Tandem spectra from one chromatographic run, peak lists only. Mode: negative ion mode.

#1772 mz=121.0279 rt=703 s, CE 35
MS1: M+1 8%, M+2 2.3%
79.9557 94
93.0330 285
94.9913 672
121.0278 999

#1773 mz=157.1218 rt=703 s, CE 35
74.9922 99
78.9575 43
90.9698 999
113.0592 52
120.1078 19
157.1219 590

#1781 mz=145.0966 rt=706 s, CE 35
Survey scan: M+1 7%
56.9943 179
71.0484 15
78.9575 23
83.0486 40
99.0413 16
100.9840 32
101.0590 36
102.0545 30
103.8930 13
103.9745 12
113.0958 18
145.0966 999

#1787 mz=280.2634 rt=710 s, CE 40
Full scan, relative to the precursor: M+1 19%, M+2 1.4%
58.0284 571
78.9537 188
78.9573 999
96.9683 554
109.9278 126
145.0974 206
214.9127 170
235.2245 136
262.8997 154
263.0117 179
280.2642 154

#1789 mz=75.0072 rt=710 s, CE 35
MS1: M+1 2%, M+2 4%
55.0083 26
55.0381 31
55.3114 26
62.6769 26
72.9916 48
73.0279 29
75.0071 999

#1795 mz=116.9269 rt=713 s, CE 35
59.0123 6
60.9916 126
64.0634 6
72.9682 47
73.0279 67
74.9923 16
99.9241 160
116.9269 999

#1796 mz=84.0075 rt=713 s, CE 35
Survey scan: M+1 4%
50.6803 784
60.2201 896
74.1228 999

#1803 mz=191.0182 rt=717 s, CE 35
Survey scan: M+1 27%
57.0331 35
85.0279 336
86.0312 27
87.0072 482
88.0106 38
110.9741 16
111.0071 999
111.0357 14
112.0105 119
129.0176 60
173.0074 15
191.0182 65

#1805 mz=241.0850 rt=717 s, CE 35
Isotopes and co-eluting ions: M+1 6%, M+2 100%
54.9865 17
114.9498 19
145.0966 999
225.0237 35

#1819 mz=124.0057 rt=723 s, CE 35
79.9557 260
94.9607 188
124.0060 999

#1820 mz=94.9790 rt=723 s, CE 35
76.9684 999
94.9790 598

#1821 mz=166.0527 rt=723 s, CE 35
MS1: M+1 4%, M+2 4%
68.9942 150
79.9557 347
80.9635 38
122.0308 9
122.9656 14
136.0510 6
140.9766 9
166.0527 999

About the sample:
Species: Mus musculus
Instrument: Thermo Q Exactive Orbitrap
Treatment: 13C-glucose infusion of dam for 3 hours
Genotype: wild type dam
Time: embryonic day 15
Health: normal pregnancy (euglycemic)
Material: maternal serum
This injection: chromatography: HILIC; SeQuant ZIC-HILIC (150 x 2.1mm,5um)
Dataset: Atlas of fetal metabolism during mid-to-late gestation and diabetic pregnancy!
